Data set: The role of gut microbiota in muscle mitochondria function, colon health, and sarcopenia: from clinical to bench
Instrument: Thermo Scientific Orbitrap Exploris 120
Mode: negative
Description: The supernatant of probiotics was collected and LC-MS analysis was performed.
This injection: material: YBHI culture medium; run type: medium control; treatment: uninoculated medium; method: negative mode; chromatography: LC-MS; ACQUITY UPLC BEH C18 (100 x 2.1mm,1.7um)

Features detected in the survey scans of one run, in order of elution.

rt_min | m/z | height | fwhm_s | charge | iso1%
0.93 | 226.1 | 1.1e6 | 3 | - | -
0.93 | 165.0 | 1.1e6 | 3 | - | -
0.93 | 206.1 | 3.8e5 | 23 | - | -
0.93 | 285.2 | 3.3e5 | 5 | - | -
0.93 | 231.2 | 2.5e5 | 9 | - | -
0.93 | 240.1 | 2.5e5 | 5 | - | -
0.93 | 118.1 | 2.1e5 | 5 | - | -
0.93 | 400.2 | 1.7e5 | 5 | - | -
0.94 | 307.1 | 2.2e6 | 8 | - | -
0.94 | 219.1 | 2.1e6 | 3 | - | -
0.94 | 329.2 | 1.0e6 | 5 | 1 | 23
0.94 | 368.1 | 7.3e5 | 5 | - | -
0.94 | 306.1 | 6.8e5 | 7 | - | -
0.94 | 173.0 | 6.8e5 | 9 | - | -
0.94 | 361.7 | 6.6e5 | 9 | - | -
0.94 | 499.2 | 4.4e5 | 4 | - | -
0.94 | 524.2 | 4.2e5 | 6 | - | -
0.94 | 137.0 | 2.8e5 | 3 | - | -
0.94 | 112.0 | 2.5e5 | 6 | - | -
0.95 | 171.0 | 3.0e6 | 5 | - | -
0.95 | 327.2 | 4.5e5 | 10 | - | -
0.99 | 205.0 | 1.1e6 | 9 | - | -
0.99 | 419.1 | 1.0e6 | 3 | - | -
0.99 | 383.1 | 9.7e5 | 4 | - | -
0.99 | 105.0 | 7.6e5 | 10 | - | -
0.99 | 350.1 | 3.8e5 | 5 | - | -
1.00 | 361.0 | 2.9e6 | 7 | - | -
1.00 | 511.1 | 1.3e6 | 3 | - | -
1.00 | 245.1 | 1.2e6 | 17 | - | -
1.00 | 345.1 | 1.1e6 | 9 | - | -
1.00 | 229.1 | 9.8e5 | 5 | - | -
1.00 | 300.0 | 9.3e5 | 4 | - | -
1.00 | 80.0 | 4.9e5 | 11 | - | -
1.00 | 180.0 | 2.3e5 | 13 | - | -
1.01 | 390.2 | 1.4e6 | 6 | - | -
1.01 | 447.2 | 2.7e5 | 11 | - | -
1.01 | 214.1 | 2.4e5 | 14 | - | -
1.02 | 359.1 | 4.2e5 | 5 | - | -
1.02 | 355.1 | 4.1e5 | 4 | - | -
1.02 | 489.3 | 3.2e5 | 7 | - | -
